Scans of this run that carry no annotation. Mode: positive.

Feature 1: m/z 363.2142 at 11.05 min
peak_mz;INTENSITY [%]
121.102;10
249.240;8
267.267;25
269.256;14
281.253;15
291.281;15
297.289;22
309.285;59
327.312;100
345.304;56

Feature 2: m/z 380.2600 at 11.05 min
peak_mz;INTENSITY [%]
121.058;5
139.021;14
167.051;64
183.026;4
209.126;6
210.110;73
279.264;75
280.223;100
297.217;4
362.314;4

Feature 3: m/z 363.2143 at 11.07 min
peak_mz;INTENSITY [%]
121.084;11
267.222;28
269.218;12
281.245;16
291.243;16
297.222;21
300.365;11
309.262;58
327.290;100
345.254;55

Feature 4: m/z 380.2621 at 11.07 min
peak_mz;INTENSITY [%]
121.045;5
139.011;12
153.018;4
167.034;49
181.062;9
183.002;4
209.077;17
210.078;100
279.242;50
280.208;67

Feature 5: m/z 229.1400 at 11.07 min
peak_mz;INTENSITY [%]
129.082;36
147.096;39
176.180;5
183.091;7
187.148;10
193.213;12
197.162;8
201.200;8
211.190;100
212.249;9

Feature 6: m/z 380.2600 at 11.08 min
peak_mz;INTENSITY [%]
121.045;3
139.017;8
153.043;5
167.042;26
181.023;10
209.101;20
210.067;100
279.240;24
280.200;33
336.300;3

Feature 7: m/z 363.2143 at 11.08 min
peak_mz;INTENSITY [%]
121.123;11
249.244;10
267.250;28
269.296;16
281.255;15
291.288;18
297.311;23
309.289;60
327.296;100
345.314;57

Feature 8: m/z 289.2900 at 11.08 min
peak_mz;INTENSITY [%]
88.112;23
89.115;3
106.111;100
107.095;10
271.336;5

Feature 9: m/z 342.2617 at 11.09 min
peak_mz;INTENSITY [%]
144.169;2
157.041;2
163.161;13
181.120;22
199.134;3
283.237;100
310.312;5
324.229;7

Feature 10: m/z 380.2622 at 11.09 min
peak_mz;INTENSITY [%]
120.987;2
139.018;7
152.997;5
167.048;19
181.067;9
209.092;20
210.064;100
211.028;3
279.234;14
280.204;21

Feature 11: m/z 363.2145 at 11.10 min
peak_mz;INTENSITY [%]
121.108;11
267.229;28
269.204;16
281.231;15
291.265;18
297.220;20
300.367;25
309.243;65
327.292;100
345.228;61

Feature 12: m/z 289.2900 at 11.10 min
peak_mz;INTENSITY [%]
88.136;25
102.158;3
106.129;100
107.128;7
270.372;22
271.353;6

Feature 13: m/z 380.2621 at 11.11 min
peak_mz;INTENSITY [%]
138.993;6
153.025;5
167.024;14
181.052;10
209.091;23
210.060;100
211.063;3
279.222;12
280.223;16
336.344;3

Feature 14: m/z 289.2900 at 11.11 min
peak_mz;INTENSITY [%]
86.118;3
89.109;25
107.107;100
227.266;2

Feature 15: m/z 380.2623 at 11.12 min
peak_mz;INTENSITY [%]
121.027;2
138.999;6
153.015;5
167.024;13
181.052;10
209.085;21
210.045;100
279.208;9
280.211;13
336.298;2

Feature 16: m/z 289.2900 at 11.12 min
peak_mz;INTENSITY [%]
88.122;26
89.105;4
102.130;2
106.116;100
107.097;13

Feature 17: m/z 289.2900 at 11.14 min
peak_mz;INTENSITY [%]
88.100;26
89.104;3
102.126;2
106.134;100
107.101;9

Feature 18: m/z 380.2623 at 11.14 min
peak_mz;INTENSITY [%]
139.014;6
153.070;5
167.029;11
181.043;11
209.106;22
210.063;100
210.982;3
279.212;7
280.233;10
336.280;3

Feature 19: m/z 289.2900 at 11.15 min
peak_mz;INTENSITY [%]
88.119;29
106.133;100
107.133;11
271.334;29

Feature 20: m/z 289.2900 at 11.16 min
peak_mz;INTENSITY [%]
88.125;39
89.105;4
102.141;18
106.147;100
107.113;10
226.278;2

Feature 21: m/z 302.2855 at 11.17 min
peak_mz;INTENSITY [%]
104.103;20
131.146;10
132.103;56
173.174;13
183.175;22
201.168;100
202.151;39
228.250;9
246.294;17
285.250;28

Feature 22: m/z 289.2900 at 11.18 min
peak_mz;INTENSITY [%]
107.120;100
202.259;3
202.948;2
215.260;3
228.219;2
257.097;4
272.021;30

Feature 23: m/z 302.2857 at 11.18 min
peak_mz;INTENSITY [%]
104.121;13
131.155;6
132.142;42
173.203;12
183.183;22
201.192;100
202.175;36
228.264;9
246.296;17
285.298;33

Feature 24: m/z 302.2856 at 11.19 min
peak_mz;INTENSITY [%]
104.100;12
131.129;5
132.114;38
173.174;12
183.184;20
201.171;100
202.152;36
228.244;8
246.279;17
285.284;32

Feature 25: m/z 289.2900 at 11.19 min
peak_mz;INTENSITY [%]
118.134;25
201.227;59
202.191;100
253.313;36
257.256;39
261.300;21
272.715;37
280.269;20
281.754;22
286.342;36

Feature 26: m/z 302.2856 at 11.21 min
peak_mz;INTENSITY [%]
104.097;14
131.140;7
132.098;41
173.144;13
183.142;21
201.184;100
202.221;40
228.230;9
246.285;16
285.205;22

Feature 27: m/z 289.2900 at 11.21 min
peak_mz;INTENSITY [%]
161.136;17
184.228;77
188.179;41
189.239;80
201.236;100
233.245;54
243.266;20
257.102;65
261.309;29
272.268;63

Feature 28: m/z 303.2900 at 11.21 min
peak_mz;INTENSITY [%]
131.167;16
132.144;70
133.120;7
158.184;9
173.172;13
183.193;24
201.159;100
202.138;57
228.251;9
246.264;17

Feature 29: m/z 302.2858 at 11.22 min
peak_mz;INTENSITY [%]
104.098;18
131.117;13
132.102;57
173.142;12
183.165;20
201.173;100
202.146;40
228.245;9
246.296;18
285.250;13

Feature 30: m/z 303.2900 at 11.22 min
peak_mz;INTENSITY [%]
104.128;35
131.175;25
132.131;99
133.117;11
158.174;15
173.168;13
183.159;20
201.165;100
202.141;63
246.270;17

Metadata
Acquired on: LTQ Orbitrap Velos (Thermo Scientific)
Preparation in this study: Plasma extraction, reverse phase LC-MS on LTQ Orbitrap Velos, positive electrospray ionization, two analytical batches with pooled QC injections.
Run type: pooled QC
Project: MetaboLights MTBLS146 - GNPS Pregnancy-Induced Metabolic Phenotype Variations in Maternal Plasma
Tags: Homo sapiens
